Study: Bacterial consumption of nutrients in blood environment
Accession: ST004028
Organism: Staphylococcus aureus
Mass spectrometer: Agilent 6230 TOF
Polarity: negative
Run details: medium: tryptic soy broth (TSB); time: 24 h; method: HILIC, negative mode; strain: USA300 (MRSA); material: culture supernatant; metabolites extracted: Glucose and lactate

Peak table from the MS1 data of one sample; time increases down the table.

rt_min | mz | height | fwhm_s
2.03 | 187.001 | 2.7e4 | 50
2.03 | 184.984 | 1.5e4 | 11
2.03 | 212.910 | 1.5e4 | 16
2.03 | 1085.023 | 1.1e4 | 17
2.03 | 368.086 | 8.6e3 | 12
2.03 | 216.069 | 6.3e3 | 6
2.03 | 557.121 | 5.7e3 | 10
2.03 | 981.349 | 5.7e3 | 16
2.05 | 725.239 | 1.1e4 | 14
2.05 | 469.100 | 1.1e4 | 14
2.05 | 666.233 | 5.7e3 | 12
2.06 | 442.086 | 3.3e4 | 16
2.06 | 530.979 | 1.7e4 | 13
2.06 | 965.064 | 1.6e4 | 11
2.06 | 466.063 | 1.3e4 | 9
2.06 | 326.038 | 5.4e3 | 11
2.08 | 606.975 | 8.0e3 | 12
2.10 | 380.939 | 1.2e4 | 15
2.11 | 628.956 | 3.4e4 | 12
2.11 | 453.137 | 3.4e4 | 12
2.11 | 582.184 | 1.8e4 | 21
2.11 | 152.995 | 1.6e4 | 14
2.13 | 250.971 | 3.8e4 | 11
2.13 | 348.949 | 7.4e3 | 13
2.15 | 566.221 | 1.0e4 | 9
2.15 | 726.933 | 6.1e3 | 11
2.21 | 467.154 | 2.9e4 | 14
2.21 | 586.853 | 2.3e4 | 28
2.21 | 565.131 | 1.9e4 | 16
2.21 | 571.129 | 1.3e4 | 19
2.21 | 670.041 | 1.2e4 | 13
2.21 | 648.061 | 1.1e4 | 14
2.21 | 354.125 | 6.7e3 | 14
2.23 | 768.019 | 1.9e4 | 12
2.23 | 195.950 | 1.9e4 | 40
2.23 | 513.158 | 1.8e4 | 16
2.23 | 483.146 | 1.6e4 | 24
2.23 | 452.047 | 1.5e4 | 17
2.23 | 421.006 | 7.8e3 | 19
2.26 | 788.192 | 1.5e4 | 11
2.26 | 1006.126 | 1.3e4 | 11
2.26 | 612.801 | 1.2e4 | 32
2.28 | 392.904 | 2.7e4 | 33
2.28 | 908.149 | 2.5e4 | 10
2.28 | 810.172 | 1.6e4 | 10
2.28 | 1126.085 | 6.9e3 | 9
2.28 | 514.157 | 5.8e3 | 14
2.28 | 596.192 | 5.5e3 | 20
2.30 | 611.799 | 9.5e3 | 31
2.31 | 621.157 | 3.1e4 | 13
2.31 | 523.180 | 2.3e4 | 15
2.31 | 496.073 | 1.1e4 | 15
2.31 | 398.095 | 1.1e4 | 20
2.31 | 839.092 | 8.1e3 | 15
2.33 | 62.965 | 7.4e3 | 45
2.33 | 1021.663 | 6.3e3 | 9
2.35 | 1124.996 | 5.9e3 | 12
2.36 | 809.082 | 3.6e4 | 11
2.36 | 711.105 | 2.0e4 | 11
2.36 | 689.125 | 1.6e4 | 9
2.36 | 624.192 | 1.5e4 | 20
2.36 | 907.059 | 1.4e4 | 11
2.36 | 608.194 | 1.2e4 | 15
2.36 | 524.179 | 1.1e4 | 19
2.36 | 537.098 | 7.6e3 | 13
2.36 | 439.122 | 7.4e3 | 14
2.36 | 741.117 | 6.7e3 | 14
2.36 | 395.190 | 6.6e3 | 11
2.36 | 929.042 | 6.3e3 | 11
2.38 | 1027.016 | 1.1e4 | 10
2.40 | 635.170 | 1.8e4 | 20
2.40 | 851.211 | 6.1e3 | 20
2.41 | 608.835 | 2.3e4 | 32
2.41 | 733.147 | 2.1e4 | 15
2.41 | 1015.378 | 8.8e3 | 13
2.41 | 543.135 | 8.4e3 | 18
2.41 | 1037.367 | 6.6e3 | 15
2.41 | 496.862 | 5.7e3 | 35
2.43 | 819.424 | 4.4e4 | 14
2.43 | 384.080 | 1.5e4 | 26
2.45 | 636.173 | 5.5e3 | 22
2.46 | 482.058 | 1.4e4 | 23
2.46 | 1135.338 | 1.3e4 | 14
2.46 | 414.870 | 1.1e4 | 43
2.46 | 972.174 | 6.6e3 | 19
2.46 | 468.043 | 5.8e3 | 32
2.46 | 874.197 | 5.3e3 | 21
2.46 | 845.216 | 5.3e3 | 13
2.48 | 649.259 | 3.4e4 | 14
2.48 | 747.236 | 2.8e4 | 13
2.48 | 965.172 | 9.5e3 | 13
2.48 | 1069.146 | 5.7e3 | 19
2.50 | 453.137 | 1.6e4 | 13
2.50 | 510.159 | 1.5e4 | 19
2.50 | 583.198 | 1.2e4 | 21
2.50 | 551.117 | 1.1e4 | 12
2.50 | 651.096 | 7.8e3 | 33
2.50 | 672.176 | 5.3e3 | 20
2.51 | 971.169 | 1.8e4 | 21
2.51 | 826.771 | 1.6e4 | 30
2.51 | 873.192 | 1.5e4 | 19
2.51 | 655.234 | 1.4e4 | 13
2.51 | 632.787 | 1.1e4 | 33
2.51 | 652.222 | 9.6e3 | 15
2.51 | 867.195 | 8.6e3 | 13
2.51 | 416.860 | 5.5e3 | 37
2.53 | 414.091 | 2.7e4 | 18
2.53 | 318.885 | 1.1e4 | 40
2.53 | 717.803 | 8.9e3 | 19
2.53 | 308.939 | 5.6e3 | 41
2.53 | 753.944 | 5.4e3 | 10
2.55 | 469.099 | 1.3e4 | 38
2.55 | 512.070 | 1.2e4 | 19
2.55 | 777.784 | 6.2e3 | 17
2.55 | 729.783 | 5.9e3 | 14
2.56 | 655.967 | 1.8e4 | 16
2.56 | 668.815 | 1.6e4 | 14
2.56 | 424.162 | 6.6e3 | 9
2.56 | 429.033 | 6.2e3 | 13
2.58 | 536.008 | 2.0e4 | 16
2.58 | 1115.948 | 2.0e4 | 28
2.58 | 98.973 | 1.0e4 | 76
2.58 | 873.903 | 5.8e3 | 16
2.58 | 1071.417 | 5.4e3 | 23
2.60 | 1017.971 | 3.0e4 | 42
2.60 | 335.960 | 2.0e4 | 27
2.60 | 432.856 | 1.1e4 | 45
2.60 | 619.827 | 9.7e3 | 19
2.60 | 540.174 | 6.8e3 | 16
2.60 | 238.917 | 6.5e3 | 32
2.60 | 235.947 | 5.8e3 | 18
2.60 | 946.729 | 5.5e3 | 25
2.61 | 638.206 | 2.4e4 | 15
2.61 | 848.753 | 1.1e4 | 31
2.61 | 557.991 | 1.1e4 | 17
2.61 | 370.064 | 7.5e3 | 16
2.61 | 256.922 | 5.2e3 | 25
2.63 | 334.879 | 1.7e4 | 38
2.63 | 294.870 | 1.2e4 | 16
2.63 | 291.048 | 8.6e3 | 14
2.65 | 614.206 | 3.5e4 | 16
2.66 | 423.160 | 3.5e4 | 25
2.66 | 409.144 | 3.5e4 | 23
2.66 | 364.944 | 3.0e4 | 35
2.66 | 352.889 | 1.8e4 | 24
2.66 | 254.912 | 1.8e4 | 25
2.66 | 437.175 | 1.6e4 | 20
2.66 | 685.243 | 1.5e4 | 15
2.66 | 670.987 | 8.0e3 | 18
2.66 | 380.084 | 7.3e3 | 15
2.66 | 308.010 | 6.7e3 | 30
2.66 | 478.063 | 6.3e3 | 12
2.66 | 679.806 | 5.6e3 | 24
2.68 | 266.967 | 3.8e4 | 24
2.68 | 229.045 | 2.0e4 | 11
2.68 | 581.091 | 1.1e4 | 18
2.68 | 701.048 | 1.0e4 | 19
2.68 | 239.075 | 8.4e3 | 11
2.68 | 498.054 | 8.0e3 | 17
2.68 | 985.897 | 7.8e3 | 15
2.68 | 365.046 | 6.6e3 | 17
2.70 | 550.024 | 2.8e4 | 17
2.70 | 224.865 | 2.0e4 | 24
2.70 | 268.988 | 1.5e4 | 27
2.70 | 395.126 | 1.4e4 | 32
2.70 | 568.200 | 1.4e4 | 17
2.70 | 242.076 | 1.0e4 | 18
2.70 | 301.057 | 7.8e3 | 53
2.70 | 363.120 | 6.5e3 | 10
2.70 | 231.044 | 6.1e3 | 10
2.70 | 278.034 | 5.7e3 | 11
2.71 | 887.919 | 1.6e4 | 18
2.71 | 612.157 | 1.3e4 | 23
2.71 | 941.314 | 8.4e3 | 19
2.73 | 1009.161 | 1.1e4 | 15
2.73 | 665.160 | 6.8e3 | 20
2.73 | 254.979 | 5.7e3 | 16
2.73 | 499.123 | 5.2e3 | 23
2.75 | 1056.967 | 3.4e4 | 34
2.75 | 400.075 | 2.6e4 | 19
2.75 | 1158.988 | 1.5e4 | 37
2.75 | 197.894 | 1.2e4 | 32
2.75 | 912.188 | 8.3e3 | 15
2.75 | 337.053 | 6.6e3 | 16
2.75 | 263.015 | 5.5e3 | 21
2.76 | 572.006 | 3.8e4 | 18
2.76 | 789.941 | 1.7e4 | 18
2.76 | 424.112 | 1.7e4 | 17
2.76 | 277.033 | 1.6e4 | 27
2.76 | 272.923 | 1.3e4 | 23
2.76 | 424.156 | 9.7e3 | 12
2.78 | 484.116 | 2.2e4 | 22
2.78 | 813.211 | 2.1e4 | 14
2.78 | 523.089 | 1.1e4 | 15
2.78 | 1129.120 | 9.3e3 | 15
2.78 | 522.091 | 8.1e3 | 17
2.78 | 257.095 | 7.6e3 | 21
2.78 | 791.228 | 7.4e3 | 16
2.78 | 933.167 | 5.7e3 | 12
2.80 | 166.972 | 3.1e4 | 52
